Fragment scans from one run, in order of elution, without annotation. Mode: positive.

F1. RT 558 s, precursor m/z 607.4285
158.967 (18), 179.074 (18), 193.080 (20), 199.060 (20), 200.949 (90), 212.122 (20), 220.100 (18), 221.145 (18), 225.071 (32), 226.949 (20), 237.148 (20), 261.136 (20), 265.138 (42), 283.163 (28), 345.169 (20), 375.271 (19), 445.325 (21), 446.334 (30), 497.313 (18), 519.364 (100), 520.349 (20), 520.378 (19), 528.430 (18), 541.357 (20), 546.418 (21), 559.400 (25), 573.366 (27), 605.431 (35)

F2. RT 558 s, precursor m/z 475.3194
107.085 (100), 133.026 (85), 135.075 (85), 159.072 (66), 167.067 (46), 169.074 (70), 176.104 (95), 191.105 (42), 200.946 (95), 213.120 (57), 216.103 (82), 233.119 (55), 244.071 (82), 256.051 (79), 280.146 (79), 334.264 (64), 377.294 (43), 380.734 (46), 405.321 (58), 415.273 (75), 415.361 (64), 429.291 (70), 429.340 (34), 430.322 (49), 433.329 (72), 446.166 (61), 459.342 (42), 473.357 (52)

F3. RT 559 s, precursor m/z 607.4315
96.089 (21), 130.062 (26), 192.113 (20), 193.046 (21), 195.101 (20), 200.952 (89), 205.120 (24), 208.115 (21), 231.095 (33), 250.187 (22), 253.132 (33), 265.135 (61), 329.166 (21), 336.925 (32), 377.299 (22), 420.319 (26), 431.309 (26), 444.356 (26), 446.347 (25), 491.359 (26), 501.364 (24), 519.365 (100), 520.356 (50), 532.389 (20), 535.355 (31), 559.450 (23), 589.444 (53), 605.428 (69)

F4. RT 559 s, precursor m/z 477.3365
121.061 (24), 129.066 (24), 131.087 (33), 135.003 (36), 137.055 (31), 167.041 (23), 171.083 (24), 174.108 (37), 177.096 (24), 193.080 (21), 199.057 (27), 235.095 (23), 236.920 (20), 237.140 (24), 241.008 (29), 251.094 (28), 297.154 (25), 309.157 (25), 361.194 (31), 377.288 (26), 391.310 (21), 393.178 (31), 393.301 (24), 407.272 (21), 433.312 (25), 433.345 (20), 475.321 (100), 475.354 (31)

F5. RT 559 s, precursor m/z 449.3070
111.063 (80), 119.081 (58), 121.061 (98), 123.011 (61), 123.039 (67), 125.059 (58), 135.038 (100), 135.075 (80), 158.963 (58), 183.064 (73), 189.050 (70), 190.086 (89), 191.105 (73), 193.083 (70), 239.161 (64), 241.958 (53), 242.283 (74), 243.092 (42), 309.279 (71), 333.282 (65), 359.249 (77), 361.285 (95), 375.872 (97), 389.329 (77), 429.323 (86), 436.295 (77), 447.238 (70), 447.345 (62)

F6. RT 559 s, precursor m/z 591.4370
125.019 (21), 129.068 (23), 147.044 (19), 158.964 (19), 163.111 (29), 175.110 (23), 199.071 (19), 213.123 (21), 216.914 (21), 241.144 (22), 245.119 (25), 252.864 (19), 256.965 (24), 259.120 (20), 292.231 (20), 404.313 (19), 431.334 (27), 461.335 (19), 487.346 (23), 489.395 (20), 523.363 (20), 557.249 (22), 559.426 (26), 561.320 (22), 575.430 (20), 588.422 (29), 589.404 (100), 589.436 (58)

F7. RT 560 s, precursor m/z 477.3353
117.070 (46), 121.061 (56), 137.023 (43), 150.125 (53), 155.086 (52), 157.073 (55), 165.061 (50), 181.083 (44), 221.108 (42), 228.968 (46), 235.080 (37), 237.104 (35), 253.098 (41), 293.028 (35), 359.227 (35), 361.157 (49), 375.290 (80), 406.695 (52), 416.250 (51), 419.345 (50), 422.477 (35), 431.334 (49), 432.364 (42), 433.449 (41), 438.285 (50), 446.136 (58), 461.380 (43), 475.333 (100)

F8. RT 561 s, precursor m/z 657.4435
178.053 (25), 190.080 (26), 207.068 (27), 274.113 (24), 299.125 (39), 299.185 (26), 335.116 (24), 356.189 (23), 369.193 (24), 398.322 (23), 417.327 (24), 429.318 (24), 487.342 (31), 489.396 (25), 519.410 (34), 524.371 (37), 540.405 (24), 557.414 (25), 587.365 (25), 587.421 (34), 590.239 (23), 591.361 (23), 591.452 (39), 623.431 (24), 654.416 (25), 654.465 (25), 655.159 (26), 655.445 (100)

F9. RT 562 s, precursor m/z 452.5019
109.029 (59), 109.064 (55), 120.089 (64), 131.042 (53), 133.064 (36), 137.098 (52), 145.066 (45), 147.079 (38), 148.082 (41), 149.057 (44), 165.093 (88), 166.091 (100), 175.073 (42), 189.133 (42), 193.090 (52), 206.057 (37), 211.089 (39), 228.265 (42), 236.168 (45), 242.283 (55), 249.188 (40), 301.138 (46), 336.248 (50), 346.066 (45), 387.276 (37), 414.252 (47), 449.368 (37), 450.989 (75)

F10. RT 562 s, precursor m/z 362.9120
90.978 (23), 114.054 (14), 158.964 (100), 186.969 (14), 186.996 (10), 200.949 (16), 226.949 (53), 240.053 (15), 260.148 (21), 273.169 (18), 287.010 (18), 289.223 (23), 358.749 (13), 360.943 (17), 361.056 (11), 361.169 (32), 361.279 (15)

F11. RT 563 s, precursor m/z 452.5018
46.948 (40), 105.067 (37), 109.031 (90), 114.092 (37), 119.087 (39), 121.068 (56), 125.060 (48), 131.047 (44), 145.057 (47), 147.075 (40), 167.104 (47), 181.087 (54), 183.058 (38), 193.085 (82), 193.156 (55), 194.089 (42), 221.115 (40), 223.150 (48), 228.278 (52), 231.053 (46), 237.182 (43), 242.279 (44), 391.321 (100), 419.320 (44), 450.079 (50), 450.197 (45), 450.239 (52), 450.366 (56)

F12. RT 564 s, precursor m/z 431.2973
90.976 (39), 95.088 (13), 117.073 (30), 152.143 (30), 158.963 (100), 159.008 (13), 159.166 (14), 164.146 (30), 173.100 (32), 174.988 (22), 175.072 (40), 177.060 (39), 226.956 (52), 303.302 (21), 312.289 (12), 319.270 (37), 329.095 (24), 375.255 (21), 393.139 (21), 393.283 (26), 406.076 (25), 426.093 (15), 428.437 (28), 429.291 (38), 429.361 (39)

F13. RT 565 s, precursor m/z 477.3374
111.002 (30), 121.022 (33), 123.080 (32), 125.067 (32), 130.072 (30), 131.089 (36), 136.073 (30), 162.090 (55), 163.079 (33), 177.092 (43), 179.073 (35), 189.085 (33), 219.090 (40), 219.102 (37), 235.134 (32), 249.171 (34), 265.100 (40), 305.241 (31), 306.248 (40), 307.102 (28), 319.256 (35), 323.201 (36), 336.264 (35), 363.247 (33), 443.302 (28), 461.380 (38), 474.367 (61), 475.332 (100)

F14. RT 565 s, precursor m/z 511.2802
104.064 (7), 115.040 (9), 125.062 (11), 126.025 (7), 135.003 (9), 139.068 (7), 145.098 (8), 149.131 (9), 158.963 (8), 185.097 (8), 237.109 (8), 240.251 (8), 250.117 (7), 254.289 (10), 267.135 (10), 429.299 (8), 443.312 (100), 444.313 (29), 445.315 (13), 447.335 (8), 479.339 (8), 487.311 (8), 491.384 (9), 492.553 (7), 494.259 (9), 508.374 (11), 509.395 (9), 511.277 (7)

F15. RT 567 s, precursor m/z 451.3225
93.073 (71), 116.995 (76), 119.081 (61), 121.063 (73), 123.051 (75), 137.093 (59), 147.079 (75), 152.081 (69), 156.063 (77), 158.964 (79), 159.088 (85), 165.126 (69), 177.062 (97), 193.086 (88), 201.865 (84), 214.244 (69), 228.268 (71), 242.281 (73), 244.290 (64), 264.202 (72), 277.183 (99), 305.234 (63), 320.258 (72), 334.277 (60), 359.255 (68), 391.171 (71), 415.245 (69), 449.328 (100)

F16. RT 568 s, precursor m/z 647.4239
125.026 (15), 223.105 (21), 227.986 (15), 240.960 (16), 243.103 (18), 243.945 (16), 258.133 (17), 264.267 (70), 265.281 (22), 280.262 (15), 293.196 (17), 317.133 (26), 361.319 (17), 363.283 (21), 378.921 (16), 389.280 (15), 433.364 (19), 443.310 (25), 502.498 (58), 503.332 (18), 503.494 (29), 519.482 (25), 520.508 (100), 521.509 (62), 522.521 (52), 559.356 (19), 644.407 (29), 645.435 (57)

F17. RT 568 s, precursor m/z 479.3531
95.059 (64), 107.047 (41), 110.070 (57), 135.080 (59), 143.083 (54), 155.087 (43), 157.106 (42), 167.029 (53), 173.094 (38), 177.097 (56), 191.109 (49), 201.136 (37), 208.938 (55), 242.278 (47), 251.124 (41), 255.123 (54), 291.227 (45), 309.169 (35), 337.198 (44), 377.311 (39), 403.320 (34), 405.285 (44), 419.324 (31), 421.171 (52), 459.342 (32), 461.361 (30), 476.321 (34), 477.353 (100)

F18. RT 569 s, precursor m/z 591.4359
97.099 (31), 125.062 (33), 189.081 (33), 199.058 (30), 207.101 (31), 229.171 (37), 237.212 (32), 243.128 (49), 252.887 (34), 260.167 (28), 268.183 (30), 320.251 (29), 320.869 (30), 367.224 (30), 402.342 (31), 443.310 (29), 443.360 (42), 455.311 (69), 456.308 (32), 464.354 (32), 487.378 (29), 522.365 (32), 525.355 (52), 543.403 (46), 571.426 (35), 588.395 (30), 588.407 (52), 589.439 (100)

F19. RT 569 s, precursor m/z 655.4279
104.062 (17), 107.967 (17), 125.059 (19), 175.040 (17), 189.098 (22), 236.129 (18), 259.096 (25), 269.125 (19), 299.125 (100), 313.146 (17), 378.232 (21), 393.327 (17), 419.315 (20), 421.359 (21), 433.350 (18), 457.367 (26), 499.376 (19), 517.388 (21), 519.359 (17), 521.397 (19), 523.408 (18), 587.460 (20), 588.430 (18), 589.398 (20), 596.476 (18), 610.425 (24), 637.450 (28), 653.443 (51)

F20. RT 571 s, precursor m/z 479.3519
108.058 (40), 111.083 (74), 123.940 (56), 151.078 (40), 155.089 (45), 162.096 (41), 175.118 (59), 185.096 (40), 189.053 (46), 191.075 (49), 194.097 (44), 205.123 (50), 207.132 (53), 220.106 (37), 223.134 (53), 255.294 (62), 277.093 (45), 351.167 (44), 359.284 (43), 366.213 (46), 377.295 (56), 395.278 (41), 413.228 (42), 420.358 (41), 441.303 (46), 460.356 (51), 476.325 (44), 477.358 (100)

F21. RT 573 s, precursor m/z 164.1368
91.060 (15), 93.065 (15), 95.068 (11), 107.067 (10), 109.101 (12), 118.065 (10), 119.068 (11), 119.085 (18), 120.083 (22), 121.085 (13), 122.093 (10), 133.082 (11), 134.096 (100), 135.104 (70), 136.107 (13), 146.093 (11), 148.113 (21), 149.118 (24), 150.126 (15), 160.989 (7)

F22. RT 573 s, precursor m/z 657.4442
127.079 (22), 251.042 (22), 261.114 (22), 263.225 (24), 267.117 (24), 271.136 (22), 279.161 (23), 299.127 (100), 377.295 (34), 393.292 (31), 413.325 (23), 458.377 (22), 492.427 (24), 512.397 (25), 541.416 (24), 569.432 (36), 587.407 (25), 589.442 (40), 590.445 (29), 591.452 (29), 592.474 (24), 611.436 (23), 612.422 (36), 637.428 (25), 637.463 (26), 639.455 (32), 654.433 (45), 655.451 (82)

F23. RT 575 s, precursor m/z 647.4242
136.107 (21), 153.046 (22), 155.007 (27), 158.960 (36), 191.064 (20), 198.101 (22), 226.948 (31), 250.115 (20), 265.056 (22), 281.270 (52), 289.153 (22), 293.089 (21), 306.250 (23), 364.296 (20), 371.200 (22), 405.323 (26), 431.296 (21), 443.305 (100), 445.328 (21), 491.314 (20), 500.474 (22), 502.346 (22), 502.499 (80), 503.498 (33), 509.326 (28), 520.502 (34), 603.440 (23), 645.431 (43)

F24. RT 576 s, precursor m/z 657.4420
187.066 (21), 226.954 (22), 241.161 (21), 278.177 (20), 286.154 (20), 301.140 (41), 303.227 (23), 305.136 (27), 313.153 (26), 314.178 (27), 319.254 (22), 351.193 (44), 419.342 (23), 421.329 (20), 435.366 (29), 455.317 (20), 457.325 (95), 458.320 (28), 466.522 (20), 589.433 (52), 590.451 (26), 591.453 (31), 609.406 (24), 610.428 (26), 610.490 (26), 655.452 (100), 655.522 (20), 655.614 (20)

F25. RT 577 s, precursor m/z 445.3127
106.952 (57), 117.072 (52), 133.062 (46), 158.960 (49), 161.100 (61), 167.088 (40), 200.896 (43), 204.961 (64), 219.142 (57), 221.076 (49), 223.152 (72), 226.944 (44), 238.105 (31), 248.234 (43), 269.118 (39), 275.132 (74), 283.115 (70), 327.175 (48), 347.281 (74), 377.293 (79), 436.476 (32), 439.813 (26), 442.446 (42), 443.315 (100), 443.812 (41)

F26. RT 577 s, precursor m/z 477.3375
107.047 (27), 109.064 (25), 136.105 (17), 193.119 (23), 203.147 (21), 229.129 (17), 232.961 (15), 233.077 (21), 235.135 (15), 263.125 (22), 315.231 (19), 317.138 (29), 322.198 (16), 332.263 (19), 341.196 (16), 377.302 (19), 405.328 (31), 415.074 (17), 419.196 (19), 431.350 (19), 435.357 (18), 449.386 (26), 449.444 (17), 451.357 (16), 457.321 (20), 459.327 (22), 475.324 (100), 475.363 (55)

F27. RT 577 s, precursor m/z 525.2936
107.967 (3), 157.086 (3), 181.089 (3), 181.121 (3), 193.122 (3), 226.950 (3), 233.071 (4), 263.173 (3), 283.266 (4), 287.232 (3), 319.211 (3), 348.788 (3), 382.710 (4), 391.324 (3), 392.316 (3), 457.147 (3), 457.326 (100), 458.328 (36), 459.332 (11), 479.345 (3), 483.336 (3), 491.382 (3), 522.324 (3), 522.379 (4), 522.599 (3), 523.283 (4), 523.393 (4), 523.598 (3)

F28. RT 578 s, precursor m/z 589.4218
53.011 (32), 99.078 (30), 121.068 (33), 123.042 (35), 147.117 (31), 203.068 (30), 232.066 (32), 247.132 (40), 263.161 (27), 263.232 (34), 267.137 (29), 285.185 (29), 319.261 (33), 336.934 (38), 385.273 (27), 389.299 (46), 417.310 (33), 431.336 (27), 443.354 (29), 457.329 (100), 473.347 (33), 473.424 (28), 531.392 (28), 569.424 (37), 572.439 (33), 586.427 (33), 587.401 (58), 587.825 (27)

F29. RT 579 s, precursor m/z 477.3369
109.024 (14), 135.003 (24), 161.064 (23), 216.144 (26), 219.094 (25), 253.097 (26), 280.152 (27), 281.106 (15), 309.160 (14), 327.153 (23), 337.273 (18), 373.184 (18), 377.293 (14), 404.318 (21), 415.268 (18), 419.741 (18), 431.330 (16), 433.370 (14), 434.357 (14), 435.349 (22), 436.329 (18), 448.375 (19), 449.354 (20), 450.354 (18), 461.406 (18), 475.326 (100), 475.367 (35), 475.421 (21)

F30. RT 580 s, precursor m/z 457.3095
95.085 (36), 111.080 (47), 121.067 (33), 123.042 (31), 123.079 (35), 131.083 (42), 137.060 (24), 138.099 (38), 139.073 (43), 141.092 (100), 149.098 (31), 197.085 (23), 198.095 (25), 213.103 (16), 215.071 (47), 217.125 (33), 233.076 (34), 235.089 (35), 328.237 (24), 333.239 (27), 389.297 (58), 391.306 (33), 414.274 (28), 455.313 (31), 455.368 (22)

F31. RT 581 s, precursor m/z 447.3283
133.096 (53), 145.102 (36), 153.059 (52), 154.968 (69), 158.962 (87), 165.044 (66), 165.090 (23), 169.002 (48), 179.102 (49), 184.887 (92), 222.187 (62), 244.878 (25), 308.155 (47), 319.265 (39), 333.273 (71), 342.278 (60), 359.243 (60), 381.256 (31), 405.289 (65), 431.270 (68), 441.041 (42), 441.802 (23), 445.289 (48), 445.332 (100)

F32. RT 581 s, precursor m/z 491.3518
121.098 (19), 133.101 (17), 154.092 (29), 158.965 (23), 179.107 (33), 184.890 (29), 216.932 (22), 217.810 (31), 218.924 (19), 221.144 (20), 226.207 (26), 226.956 (20), 235.166 (18), 259.115 (24), 270.315 (22), 328.328 (16), 354.128 (22), 359.209 (18), 389.264 (20), 403.348 (20), 435.189 (24), 445.356 (19), 446.357 (17), 460.337 (24), 475.369 (18), 486.499 (22), 489.212 (20), 489.352 (100)

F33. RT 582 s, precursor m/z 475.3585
111.043 (24), 135.004 (31), 149.091 (45), 155.055 (21), 157.098 (40), 171.078 (36), 189.119 (42), 200.948 (100), 217.082 (44), 247.234 (25), 249.081 (26), 288.232 (36), 348.172 (23), 349.298 (31), 389.297 (33), 405.341 (68), 417.356 (23), 418.198 (31), 419.351 (32), 420.342 (29), 421.324 (59), 433.330 (34), 458.296 (36), 472.342 (25), 472.381 (37), 473.203 (22), 473.329 (29), 473.376 (86)

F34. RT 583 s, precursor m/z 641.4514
147.083 (17), 158.960 (17), 166.094 (17), 212.102 (16), 226.947 (17), 249.153 (18), 253.175 (16), 263.269 (15), 264.266 (16), 317.216 (15), 350.269 (17), 441.308 (16), 491.424 (17), 505.363 (22), 516.427 (18), 518.478 (16), 520.505 (18), 543.362 (15), 549.466 (15), 561.473 (17), 573.374 (23), 573.427 (41), 573.441 (20), 573.459 (26), 574.440 (28), 574.865 (17), 638.446 (34), 639.462 (100)

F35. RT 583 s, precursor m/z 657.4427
150.124 (17), 158.964 (22), 226.944 (29), 227.034 (17), 232.096 (17), 235.092 (17), 246.132 (17), 251.092 (17), 292.246 (17), 301.143 (33), 306.250 (17), 430.369 (18), 447.362 (18), 458.364 (18), 489.354 (19), 501.359 (27), 502.350 (17), 519.381 (19), 571.427 (18), 571.464 (19), 579.378 (23), 587.416 (31), 589.441 (47), 590.453 (22), 613.440 (24), 637.431 (27), 654.465 (22), 655.454 (100)

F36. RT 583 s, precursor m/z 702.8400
161.054 (9), 226.949 (44), 294.937 (29), 362.927 (35), 416.292 (11), 430.916 (100), 431.909 (9), 485.350 (10), 498.904 (12), 500.928 (14), 557.947 (12), 566.892 (11), 590.458 (9), 631.400 (15), 632.463 (12), 635.440 (17), 635.488 (15), 636.489 (10), 641.469 (10), 657.512 (10), 658.461 (13), 659.493 (10), 670.429 (14), 692.880 (10), 699.460 (16), 699.499 (12), 700.440 (22), 700.487 (17)

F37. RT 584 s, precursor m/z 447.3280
107.967 (91), 124.104 (90), 128.955 (75), 129.070 (77), 135.082 (55), 139.078 (64), 145.063 (65), 175.034 (49), 179.141 (36), 193.080 (81), 200.955 (59), 226.944 (83), 242.935 (100), 319.268 (74), 320.282 (48), 331.186 (54), 381.294 (61), 389.294 (59), 403.335 (71), 404.319 (74), 442.722 (54), 445.315 (58)

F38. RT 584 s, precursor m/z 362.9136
90.977 (33), 158.965 (100), 163.083 (34), 199.148 (25), 226.944 (22), 230.066 (29), 247.178 (29), 261.191 (18), 267.169 (40), 304.351 (53), 325.352 (25), 357.400 (15)

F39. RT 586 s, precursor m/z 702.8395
103.015 (8), 205.055 (8), 206.091 (9), 226.952 (100), 265.218 (10), 293.142 (9), 294.935 (8), 309.137 (9), 333.273 (11), 362.930 (37), 363.234 (9), 363.930 (12), 365.274 (9), 391.314 (13), 430.913 (30), 433.333 (8), 443.297 (9), 523.462 (10), 547.393 (10), 559.387 (9), 561.368 (8), 633.471 (21), 635.469 (11), 635.546 (8), 636.489 (14), 657.469 (9), 699.475 (10), 700.489 (10)

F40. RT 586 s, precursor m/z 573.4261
111.083 (27), 117.070 (25), 131.049 (33), 192.109 (29), 193.050 (30), 214.090 (28), 226.950 (53), 242.941 (30), 333.291 (26), 363.287 (37), 387.323 (27), 409.434 (41), 418.353 (29), 435.346 (32), 436.342 (26), 444.311 (25), 458.329 (30), 471.396 (26), 473.369 (27), 501.366 (30), 507.404 (25), 526.394 (28), 527.408 (26), 535.381 (31), 557.440 (29), 557.474 (26), 571.421 (100), 571.500 (44)

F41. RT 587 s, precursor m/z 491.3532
107.073 (69), 121.026 (67), 123.075 (62), 125.061 (78), 149.056 (71), 158.957 (65), 173.091 (67), 179.104 (58), 179.139 (87), 181.094 (68), 200.949 (56), 203.110 (60), 207.139 (83), 221.105 (85), 242.944 (99), 249.180 (81), 263.199 (63), 268.292 (83), 269.297 (74), 319.250 (97), 347.307 (65), 379.792 (88), 431.355 (90), 433.359 (73), 435.296 (64), 446.377 (62), 475.353 (82), 489.353 (100)

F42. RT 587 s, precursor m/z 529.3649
161.105 (19), 162.117 (29), 181.078 (26), 200.955 (37), 226.956 (38), 231.130 (20), 249.140 (22), 287.161 (20), 305.140 (20), 333.276 (22), 391.320 (82), 392.359 (21), 393.289 (26), 393.325 (19), 397.303 (23), 419.359 (21), 425.662 (22), 431.376 (19), 455.347 (19), 457.331 (44), 458.330 (37), 459.339 (100), 460.346 (34), 461.351 (41), 462.361 (24), 464.388 (19), 471.339 (23), 527.371 (48)

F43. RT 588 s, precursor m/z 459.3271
109.107 (11), 120.985 (14), 123.082 (12), 129.985 (9), 184.887 (10), 201.119 (8), 205.055 (11), 209.070 (12), 221.070 (9), 235.090 (9), 237.105 (12), 249.138 (7), 318.895 (12), 325.001 (9), 335.271 (7), 341.314 (11), 390.309 (10), 391.322 (21), 392.321 (8), 393.206 (9), 404.188 (11), 415.123 (10), 445.256 (9), 455.094 (10), 456.075 (8), 457.139 (9), 457.327 (100), 457.381 (10)

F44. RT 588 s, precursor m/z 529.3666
140.144 (22), 149.096 (21), 157.061 (21), 158.971 (27), 164.138 (23), 174.950 (25), 189.136 (21), 200.949 (39), 226.950 (26), 243.146 (21), 362.927 (22), 365.243 (22), 391.318 (57), 392.332 (36), 393.342 (20), 458.343 (22), 459.341 (100), 460.344 (21), 461.373 (72), 463.378 (28), 469.398 (21), 483.350 (20), 485.399 (28), 491.381 (21), 499.331 (23), 501.361 (28), 527.366 (52), 527.531 (21)

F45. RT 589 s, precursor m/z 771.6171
150.136 (11), 184.075 (17), 226.949 (81), 251.140 (11), 289.141 (11), 294.939 (10), 295.936 (10), 362.924 (47), 363.928 (17), 385.230 (11), 391.319 (42), 392.322 (20), 393.281 (17), 393.327 (16), 403.316 (100), 403.380 (10), 404.320 (26), 405.337 (54), 406.338 (11), 407.310 (41), 430.824 (10), 430.913 (35), 430.972 (11), 456.841 (10), 547.379 (12), 613.460 (10), 705.463 (11), 705.504 (10)

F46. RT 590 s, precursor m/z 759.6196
158.965 (11), 184.072 (27), 185.073 (11), 200.950 (6), 226.949 (21), 245.012 (8), 269.135 (8), 274.077 (6), 280.087 (7), 290.070 (7), 294.944 (12), 333.953 (7), 352.901 (9), 375.145 (7), 378.038 (6), 391.319 (100), 392.320 (19), 393.310 (15), 404.924 (7), 439.308 (6), 472.335 (7), 483.293 (6), 492.564 (8), 539.233 (7), 571.430 (6), 673.458 (6), 757.444 (6), 757.521 (8)

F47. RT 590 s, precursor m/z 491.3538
105.073 (46), 138.067 (69), 150.133 (56), 158.962 (78), 161.097 (45), 191.136 (72), 200.953 (54), 207.101 (44), 219.054 (64), 223.132 (60), 237.105 (52), 261.150 (61), 270.138 (51), 279.162 (47), 293.138 (61), 319.258 (45), 355.140 (46), 357.147 (78), 401.204 (79), 417.328 (65), 431.241 (49), 434.077 (73), 447.371 (58), 458.361 (56), 460.340 (54), 461.352 (44), 489.341 (100), 489.393 (55)

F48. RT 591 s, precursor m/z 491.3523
123.082 (58), 138.066 (71), 140.958 (58), 145.063 (58), 149.096 (52), 180.110 (55), 201.955 (48), 209.122 (64), 216.933 (55), 235.166 (61), 242.281 (100), 261.069 (47), 284.097 (67), 378.881 (53), 389.208 (59), 391.319 (51), 408.785 (61), 416.231 (69), 420.950 (57), 422.454 (66), 424.341 (63), 459.349 (47), 463.329 (54), 463.374 (77), 472.335 (70), 472.424 (52), 473.372 (53), 489.364 (95)

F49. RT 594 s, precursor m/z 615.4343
108.097 (24), 113.095 (24), 125.059 (33), 153.095 (24), 157.091 (27), 168.082 (34), 211.089 (26), 222.112 (29), 226.946 (44), 227.057 (25), 246.115 (25), 250.115 (23), 285.195 (24), 346.135 (24), 355.191 (27), 377.251 (25), 477.381 (26), 481.324 (23), 486.354 (27), 487.336 (50), 502.354 (24), 526.355 (26), 545.372 (25), 550.450 (23), 571.429 (23), 600.436 (23), 613.446 (100), 613.520 (23)

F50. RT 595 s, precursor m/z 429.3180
87.010 (7), 90.975 (22), 158.964 (100), 159.993 (4), 166.117 (3), 205.092 (13), 226.950 (29), 227.178 (6), 227.199 (6), 271.904 (6), 368.162 (11), 413.280 (10), 424.686 (7), 427.305 (12)

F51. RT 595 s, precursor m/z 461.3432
174.939 (92), 187.947 (59), 221.141 (77), 237.105 (89), 270.321 (67), 291.033 (77), 393.275 (86), 399.356 (34), 419.367 (53), 422.335 (55), 427.212 (49), 458.232 (70), 458.475 (42), 459.340 (100), 459.383 (44)

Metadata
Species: Acropora yongei
Acquired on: maXis
Preparation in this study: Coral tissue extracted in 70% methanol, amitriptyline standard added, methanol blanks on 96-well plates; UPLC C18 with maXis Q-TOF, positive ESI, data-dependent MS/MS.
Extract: 70% methanol
Material: coral tissue extract
Method: C18 UPLC, positive ESI, maXis Q-TOF
Project: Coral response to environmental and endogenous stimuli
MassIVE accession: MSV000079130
